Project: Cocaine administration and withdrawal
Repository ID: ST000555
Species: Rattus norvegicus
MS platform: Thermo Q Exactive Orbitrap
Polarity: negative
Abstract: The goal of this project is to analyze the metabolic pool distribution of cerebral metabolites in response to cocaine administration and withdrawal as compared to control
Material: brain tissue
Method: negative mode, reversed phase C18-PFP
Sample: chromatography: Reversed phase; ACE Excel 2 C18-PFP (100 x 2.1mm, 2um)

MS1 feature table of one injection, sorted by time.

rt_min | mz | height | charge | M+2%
5.55 | 964.2 | 1.0e4 | - | -
5.55 | 993.2 | 6.6e3 | - | -
5.55 | 578.2 | 6.5e3 | - | -
5.55 | 845.5 | 5.7e3 | - | -
5.55 | 529.6 | 5.3e3 | - | -
5.55 | 954.2 | 1.8e4 | - | -
5.55 | 605.7 | 1.5e4 | - | -
5.55 | 583.9 | 1.5e4 | - | -
5.55 | 711.2 | 1.5e4 | - | -
5.55 | 941.4 | 1.5e4 | 1 | -
5.55 | 448.5 | 1.4e4 | - | -
5.55 | 666.5 | 1.3e4 | - | -
5.55 | 826.5 | 9.7e3 | - | -
5.55 | 406.6 | 9.6e3 | - | -
5.55 | 482.5 | 8.9e3 | - | -
5.55 | 795.2 | 8.2e3 | - | -
5.55 | 342.0 | 8.1e3 | - | -
5.55 | 465.4 | 6.3e3 | - | -
5.56 | 864.2 | 1.7e4 | - | -
5.56 | 583.2 | 1.6e4 | - | -
5.56 | 969.2 | 9.1e3 | - | -
5.56 | 711.9 | 8.8e3 | - | -
5.56 | 564.5 | 6.9e3 | - | -
5.56 | 189.1 | 5.4e3 | - | -
5.56 | 394.3 | 3.0e4 | - | -
5.56 | 980.5 | 2.1e4 | - | -
5.56 | 433.3 | 2.0e4 | 1 | -
5.56 | 662.9 | 1.2e4 | - | -
5.56 | 423.3 | 1.2e4 | - | -
5.56 | 400.7 | 1.1e4 | - | -
5.56 | 439.2 | 1.1e4 | - | -
5.56 | 906.3 | 9.8e3 | - | -
5.56 | 536.4 | 7.0e3 | - | -
5.57 | 417.3 | 3.3e4 | - | -
5.57 | 952.3 | 2.7e4 | - | -
5.57 | 481.3 | 2.1e4 | - | -
5.57 | 665.7 | 1.9e4 | - | -
5.57 | 775.0 | 1.4e4 | 1 | -
5.57 | 996.7 | 1.4e4 | - | -
5.57 | 700.8 | 1.3e4 | - | -
5.57 | 398.3 | 1.2e4 | - | -
5.57 | 993.9 | 1.2e4 | - | -
5.57 | 169.1 | 1.1e4 | - | -
5.57 | 371.3 | 9.0e3 | - | -
5.57 | 538.5 | 8.5e3 | - | -
5.57 | 657.2 | 7.5e3 | - | -
5.58 | 953.4 | 3.7e4 | - | -
5.58 | 650.6 | 3.4e4 | 1 | -
5.58 | 351.4 | 3.1e4 | 1 | -
5.58 | 848.7 | 3.0e4 | - | -
5.58 | 518.6 | 2.4e4 | - | -
5.58 | 975.2 | 2.3e4 | - | -
5.58 | 614.3 | 2.3e4 | - | -
5.58 | 431.2 | 2.1e4 | - | -
5.58 | 722.5 | 2.0e4 | - | -
5.58 | 688.4 | 2.0e4 | - | -
5.58 | 534.5 | 1.9e4 | - | -
5.58 | 353.5 | 1.8e4 | - | -
5.58 | 919.6 | 1.7e4 | - | -
5.58 | 906.6 | 1.6e4 | - | -
5.58 | 960.7 | 1.5e4 | - | -
5.58 | 508.7 | 1.3e4 | - | -
5.58 | 541.7 | 1.1e4 | - | -
5.58 | 628.4 | 1.0e4 | - | -
5.58 | 348.3 | 1.0e4 | - | -
5.58 | 785.6 | 9.8e3 | - | -
5.58 | 167.0 | 9.0e3 | - | -
5.58 | 613.4 | 8.8e3 | - | -
5.58 | 762.6 | 8.7e3 | - | -
5.58 | 695.7 | 7.8e3 | - | -
5.58 | 187.1 | 7.0e3 | - | -
5.58 | 416.3 | 3.6e4 | - | -
5.58 | 938.2 | 2.9e4 | - | -
5.58 | 859.9 | 2.8e4 | - | -
5.58 | 630.8 | 2.8e4 | - | -
5.58 | 743.5 | 2.6e4 | - | -
5.58 | 943.9 | 2.5e4 | - | -
5.58 | 964.8 | 2.5e4 | 1 | -
5.58 | 730.9 | 2.4e4 | - | -
5.58 | 576.6 | 2.2e4 | - | -
5.58 | 917.2 | 2.1e4 | 1 | -
5.58 | 921.4 | 2.0e4 | - | -
5.58 | 360.5 | 1.8e4 | - | -
5.58 | 818.6 | 1.7e4 | - | -
5.58 | 535.6 | 1.7e4 | - | -
5.58 | 936.4 | 1.7e4 | - | -
5.58 | 977.3 | 1.7e4 | - | -
5.58 | 871.5 | 1.6e4 | - | -
5.58 | 933.9 | 1.6e4 | - | -
5.58 | 312.3 | 1.6e4 | - | -
5.58 | 644.0 | 1.4e4 | - | -
5.58 | 152.3 | 1.4e4 | - | -
5.58 | 656.6 | 1.3e4 | - | -
5.58 | 410.4 | 1.3e4 | - | -
5.58 | 593.2 | 1.2e4 | - | -
5.58 | 970.7 | 1.1e4 | - | -
5.58 | 667.9 | 1.0e4 | - | -
5.58 | 658.6 | 9.7e3 | - | -
5.58 | 627.8 | 9.3e3 | - | -
5.58 | 384.4 | 9.0e3 | - | -
5.58 | 251.3 | 8.6e3 | - | -
5.58 | 799.7 | 7.4e3 | - | -
5.58 | 165.1 | 6.6e3 | - | -
5.59 | 604.3 | 3.6e4 | 1 | -
5.59 | 691.3 | 3.1e4 | - | -
5.59 | 895.9 | 3.1e4 | - | -
5.59 | 911.3 | 2.7e4 | - | -
5.59 | 999.6 | 2.2e4 | - | -
5.59 | 586.3 | 1.7e4 | - | -
5.59 | 774.4 | 1.4e4 | - | -
5.59 | 946.8 | 1.4e4 | - | -
5.59 | 716.7 | 1.3e4 | - | -
5.59 | 726.6 | 1.3e4 | - | -
5.59 | 547.6 | 1.3e4 | - | -
5.59 | 671.5 | 1.3e4 | - | -
5.59 | 730.4 | 1.2e4 | - | -
5.59 | 707.8 | 1.2e4 | - | -
5.59 | 472.5 | 1.2e4 | - | -
5.59 | 803.0 | 1.0e4 | - | -
5.59 | 733.7 | 1.0e4 | - | -
5.59 | 354.6 | 9.2e3 | - | -
5.59 | 542.5 | 8.1e3 | - | -
5.59 | 527.3 | 7.9e3 | - | -
5.59 | 766.4 | 5.6e3 | - | -
5.60 | 600.5 | 3.1e4 | - | -
5.60 | 334.4 | 3.1e4 | - | -
5.60 | 231.3 | 2.7e4 | - | -
5.60 | 447.3 | 2.6e4 | - | -
5.60 | 353.4 | 2.3e4 | - | -
5.60 | 851.5 | 1.9e4 | - | -
5.60 | 623.1 | 1.9e4 | - | -
5.60 | 699.5 | 1.7e4 | - | -
5.60 | 790.5 | 1.7e4 | - | -
5.60 | 688.8 | 1.5e4 | - | -
5.60 | 225.2 | 1.5e4 | - | -
5.60 | 241.3 | 1.4e4 | - | -
5.60 | 683.5 | 1.4e4 | - | -
5.60 | 715.6 | 1.4e4 | - | -
5.60 | 590.7 | 1.3e4 | - | -
5.60 | 823.7 | 1.3e4 | - | -
5.60 | 825.7 | 1.2e4 | - | -
5.60 | 944.4 | 1.2e4 | - | -
5.60 | 595.6 | 1.2e4 | - | -
5.60 | 529.1 | 1.1e4 | - | -
5.60 | 961.5 | 1.1e4 | - | -
5.60 | 676.9 | 1.0e4 | - | -
5.60 | 376.4 | 1.0e4 | - | -
5.60 | 520.5 | 8.5e3 | - | -
5.60 | 378.4 | 8.1e3 | - | -
5.60 | 801.3 | 7.7e3 | - | -
5.60 | 990.9 | 7.1e3 | - | -
5.60 | 772.8 | 6.5e3 | - | -
5.60 | 464.5 | 2.9e4 | - | -
5.60 | 673.7 | 2.8e4 | - | -
5.60 | 914.3 | 2.6e4 | - | -
5.60 | 808.1 | 2.4e4 | - | -
5.60 | 981.1 | 2.3e4 | - | -
5.60 | 905.8 | 2.1e4 | - | -
5.60 | 337.4 | 1.9e4 | - | -
5.60 | 758.5 | 1.8e4 | - | -
5.60 | 369.4 | 1.7e4 | - | -
5.60 | 343.3 | 1.7e4 | - | -
5.60 | 945.5 | 1.6e4 | - | -
5.60 | 709.5 | 1.4e4 | - | -
5.60 | 577.6 | 1.3e4 | - | -
5.60 | 375.2 | 1.2e4 | - | -
5.60 | 322.2 | 1.1e4 | - | -
5.60 | 607.9 | 1.1e4 | - | -
5.60 | 824.4 | 1.1e4 | - | -
5.60 | 475.1 | 1.0e4 | - | -
5.60 | 786.6 | 9.8e3 | - | -
5.60 | 982.9 | 9.3e3 | - | -
5.60 | 181.1 | 9.1e3 | - | -
5.60 | 275.4 | 9.0e3 | - | -
5.60 | 740.9 | 8.3e3 | - | -
5.60 | 263.4 | 5.9e3 | - | -
5.60 | 693.5 | 5.7e3 | - | -
5.60 | 712.4 | 5.6e3 | - | -
5.61 | 578.3 | 2.7e4 | - | -
5.61 | 968.0 | 1.9e4 | - | -
5.61 | 979.8 | 1.8e4 | - | -
5.61 | 453.4 | 1.8e4 | - | -
5.61 | 882.7 | 1.7e4 | - | -
5.61 | 929.5 | 1.6e4 | - | -
5.61 | 591.5 | 1.6e4 | - | -
5.61 | 680.0 | 1.5e4 | - | -
5.61 | 373.2 | 1.4e4 | - | -
5.61 | 784.6 | 1.4e4 | - | -
5.61 | 293.2 | 1.3e4 | - | -
5.61 | 460.6 | 1.2e4 | - | -
5.61 | 643.1 | 1.1e4 | - | -
5.61 | 951.1 | 1.1e4 | - | -
5.61 | 996.1 | 1.1e4 | - | -
5.61 | 499.0 | 1.1e4 | - | -
5.61 | 395.8 | 1.1e4 | - | -
5.61 | 254.5 | 9.4e3 | - | -
5.61 | 653.3 | 9.1e3 | - | -
5.61 | 264.4 | 8.2e3 | - | -
5.61 | 701.8 | 7.7e3 | - | -
5.61 | 822.9 | 7.4e3 | - | -
5.61 | 704.5 | 7.2e3 | - | -
5.61 | 385.1 | 5.6e3 | - | -
5.62 | 592.0 | 3.4e4 | - | -
5.62 | 884.3 | 2.8e4 | 1 | -
5.62 | 930.5 | 2.6e4 | - | -
5.62 | 173.0 | 2.4e4 | - | -
5.62 | 157.1 | 2.3e4 | - | -
5.62 | 942.0 | 2.0e4 | - | -
5.62 | 675.9 | 1.9e4 | - | -
5.62 | 377.2 | 1.6e4 | - | -
5.62 | 937.1 | 1.5e4 | - | -
5.62 | 970.0 | 1.4e4 | - | -
5.62 | 844.3 | 1.3e4 | - | -
5.62 | 382.0 | 1.3e4 | - | -
5.62 | 992.9 | 1.2e4 | - | -
5.62 | 986.0 | 1.2e4 | - | -
5.62 | 843.0 | 1.1e4 | - | -
5.62 | 421.3 | 9.9e3 | - | -
5.62 | 866.5 | 9.9e3 | - | -
5.62 | 429.2 | 9.1e3 | - | -
5.62 | 326.5 | 8.8e3 | - | -
5.62 | 201.1 | 6.8e3 | - | -
5.62 | 361.5 | 6.7e3 | - | -
5.62 | 754.7 | 6.4e3 | - | -
5.62 | 304.3 | 5.6e3 | - | -
5.62 | 397.6 | 5.5e3 | - | -
5.63 | 849.4 | 3.0e4 | 1 | -
5.63 | 325.3 | 1.8e4 | - | -
5.63 | 750.6 | 1.1e4 | - | -
5.63 | 746.6 | 7.8e3 | - | -
5.63 | 764.8 | 5.3e3 | - | -
5.63 | 959.4 | 2.8e4 | - | -
5.63 | 978.3 | 2.7e4 | - | -
5.63 | 848.2 | 1.8e4 | - | -
5.63 | 729.8 | 1.7e4 | - | -
5.63 | 324.4 | 1.2e4 | - | -
5.63 | 948.8 | 1.2e4 | - | -
5.63 | 939.6 | 9.7e3 | - | -
5.63 | 919.2 | 9.4e3 | - | -
5.63 | 999.1 | 8.7e3 | - | -
5.63 | 604.6 | 8.3e3 | - | -
5.63 | 975.8 | 6.1e3 | - | -
5.63 | 151.1 | 5.3e3 | - | -
5.64 | 899.2 | 2.9e4 | - | -
5.64 | 354.8 | 1.2e4 | - | -
5.64 | 461.5 | 1.1e4 | - | -
5.64 | 971.1 | 1.1e4 | - | -
5.64 | 853.4 | 1.1e4 | - | -
5.64 | 773.2 | 8.6e3 | - | -
5.64 | 781.4 | 8.5e3 | - | -
5.64 | 870.0 | 7.2e3 | - | -
5.64 | 348.5 | 6.9e3 | - | -
5.64 | 387.3 | 6.3e3 | - | -
5.64 | 641.3 | 5.5e3 | - | -
5.65 | 392.3 | 3.5e4 | - | -
5.65 | 219.2 | 3.5e4 | - | -
5.65 | 855.6 | 3.1e4 | - | -
5.65 | 364.3 | 2.9e4 | - | -
5.65 | 359.4 | 2.4e4 | - | -
5.65 | 257.3 | 2.1e4 | - | -
5.65 | 895.5 | 1.7e4 | - | -
5.65 | 289.3 | 1.5e4 | - | -
5.65 | 619.2 | 1.1e4 | - | -
5.65 | 474.3 | 9.5e3 | - | -
5.65 | 985.6 | 9.1e3 | - | -
5.65 | 668.4 | 8.1e3 | - | -
5.65 | 793.4 | 6.6e3 | - | -
5.65 | 494.4 | 5.3e3 | - | -
5.65 | 152.1 | 5.3e3 | - | -
5.65 | 959.9 | 2.7e4 | - | -
5.65 | 965.7 | 1.7e4 | - | -
5.65 | 617.5 | 1.2e4 | - | -
5.65 | 930.1 | 1.2e4 | - | -
5.65 | 667.5 | 1.0e4 | - | -
5.65 | 355.3 | 9.6e3 | - | -
5.65 | 818.2 | 9.5e3 | - | -
5.65 | 638.8 | 8.5e3 | 1 | -
5.65 | 306.4 | 7.4e3 | - | -
5.66 | 896.6 | 3.2e4 | - | -
5.66 | 295.3 | 3.1e4 | - | -
5.66 | 415.1 | 2.6e4 | - | -
5.66 | 848.5 | 1.8e4 | - | -
5.66 | 184.1 | 1.5e4 | - | -
5.66 | 927.3 | 9.6e3 | - | -
5.66 | 676.6 | 9.5e3 | - | -
5.66 | 539.3 | 8.2e3 | - | -
5.66 | 775.5 | 7.7e3 | - | -
5.66 | 523.4 | 7.7e3 | - | -
5.66 | 441.3 | 6.7e3 | - | -
5.67 | 393.0 | 2.3e4 | - | -
5.67 | 617.9 | 1.8e4 | - | -
5.67 | 690.5 | 1.7e4 | - | -
5.67 | 604.0 | 1.4e4 | - | -
5.67 | 618.8 | 1.1e4 | - | -
5.67 | 852.7 | 1.1e4 | - | -
5.67 | 797.9 | 9.6e3 | - | -
5.67 | 356.7 | 8.8e3 | - | -
5.67 | 732.7 | 7.0e3 | - | -
5.67 | 671.8 | 6.6e3 | - | -
5.67 | 668.8 | 6.5e3 | - | -
5.67 | 971.8 | 6.2e3 | - | -
5.67 | 883.6 | 2.4e4 | - | -
5.67 | 856.6 | 2.4e4 | - | -
5.67 | 913.3 | 1.7e4 | - | -
5.67 | 407.3 | 1.5e4 | - | -
5.67 | 952.2 | 1.4e4 | - | -
5.67 | 985.3 | 1.1e4 | - | -
5.67 | 828.7 | 9.9e3 | 1 | -
5.67 | 940.5 | 9.5e3 | - | -
5.67 | 734.5 | 7.6e3 | - | -
5.67 | 652.6 | 6.0e3 | - | -
5.67 | 790.9 | 5.9e3 | - | -
5.67 | 215.2 | 5.9e3 | - | -
5.67 | 367.2 | 5.6e3 | - | -
5.68 | 796.2 | 3.5e4 | - | -
5.68 | 836.6 | 2.4e4 | - | -
5.68 | 946.1 | 1.6e4 | - | -
5.68 | 846.6 | 1.4e4 | - | -
5.68 | 925.2 | 1.3e4 | - | -
5.68 | 943.0 | 1.3e4 | - | -
5.68 | 379.5 | 1.3e4 | - | -
5.68 | 937.7 | 1.2e4 | - | -
5.68 | 172.4 | 7.3e3 | - | -
5.68 | 908.5 | 6.7e3 | - | -
5.68 | 704.6 | 6.2e3 | - | -
5.68 | 280.3 | 6.0e3 | - | -
5.69 | 580.1 | 2.5e4 | 1 | -
5.69 | 835.6 | 1.8e4 | - | -
5.69 | 911.5 | 1.4e4 | - | -
5.69 | 979.1 | 1.4e4 | - | -
5.69 | 941.2 | 1.3e4 | - | -
5.69 | 954.3 | 1.3e4 | - | -
5.69 | 685.7 | 1.2e4 | - | -
5.69 | 251.1 | 1.2e4 | - | -
5.69 | 870.6 | 9.4e3 | - | -
5.69 | 245.3 | 8.9e3 | - | -
5.69 | 766.8 | 5.8e3 | - | -
5.69 | 531.5 | 5.7e3 | - | -
5.70 | 896.2 | 1.9e4 | - | -
5.70 | 594.0 | 1.7e4 | - | -
5.70 | 955.5 | 1.3e4 | - | -
5.70 | 595.1 | 1.2e4 | 1 | -
5.70 | 747.4 | 7.1e3 | - | -
5.70 | 433.4 | 6.8e3 | - | -
5.70 | 802.6 | 6.7e3 | - | -
5.70 | 358.5 | 6.0e3 | - | -
5.70 | 723.6 | 5.8e3 | 1 | -
5.70 | 336.4 | 2.8e4 | 1 | -
5.70 | 986.9 | 1.7e4 | - | -
5.70 | 854.8 | 1.5e4 | - | -
5.70 | 797.4 | 1.3e4 | - | -
5.70 | 964.2 | 1.1e4 | - | -
5.70 | 393.7 | 1.1e4 | - | -
5.70 | 935.6 | 1.0e4 | - | -
5.71 | 945.2 | 1.7e4 | - | -
5.71 | 414.8 | 1.4e4 | - | -
5.71 | 702.9 | 8.3e3 | - | -
5.71 | 787.7 | 8.1e3 | - | -
5.71 | 666.6 | 8.0e3 | - | -
5.71 | 270.4 | 7.6e3 | - | -
5.71 | 770.6 | 5.9e3 | - | -
5.72 | 956.3 | 3.0e4 | - | -
5.72 | 171.1 | 1.4e4 | - | -
5.72 | 205.2 | 1.3e4 | - | -
5.72 | 922.6 | 1.1e4 | - | -
5.72 | 335.4 | 1.1e4 | - | -
5.72 | 538.5 | 1.0e4 | - | -
5.72 | 251.3 | 9.9e3 | - | -
5.72 | 305.2 | 8.4e3 | - | -
5.72 | 575.2 | 8.2e3 | - | -
5.72 | 706.2 | 8.0e3 | - | -
5.72 | 748.4 | 5.7e3 | - | -
5.72 | 979.4 | 3.3e4 | 1 | -
5.72 | 544.0 | 2.5e4 | - | -
5.72 | 199.1 | 1.3e4 | - | -
5.72 | 583.4 | 1.3e4 | - | -
5.72 | 667.6 | 1.3e4 | - | -
5.72 | 809.5 | 1.3e4 | - | -
5.72 | 817.0 | 6.2e3 | - | -
5.73 | 576.0 | 1.7e4 | - | -
5.73 | 964.8 | 1.6e4 | - | -
5.73 | 536.5 | 1.6e4 | - | -
5.73 | 710.7 | 1.3e4 | - | -
5.73 | 806.6 | 1.3e4 | - | -
5.73 | 423.2 | 9.8e3 | - | -
5.73 | 681.5 | 9.6e3 | - | -
5.73 | 961.0 | 9.3e3 | - | -
5.73 | 400.3 | 8.3e3 | - | -
5.73 | 500.1 | 8.0e3 | - | -
5.73 | 275.3 | 6.9e3 | - | -
5.73 | 324.6 | 6.7e3 | - | -
5.73 | 577.3 | 6.3e3 | - | -
5.73 | 764.6 | 6.0e3 | - | -
5.74 | 789.6 | 2.7e4 | 1 | -
5.74 | 687.7 | 1.7e4 | - | -
5.74 | 603.5 | 1.5e4 | - | -
5.74 | 707.0 | 8.9e3 | - | -
5.74 | 541.1 | 8.1e3 | - | -
5.74 | 588.4 | 8.1e3 | 1 | -
5.74 | 702.7 | 7.6e3 | - | -
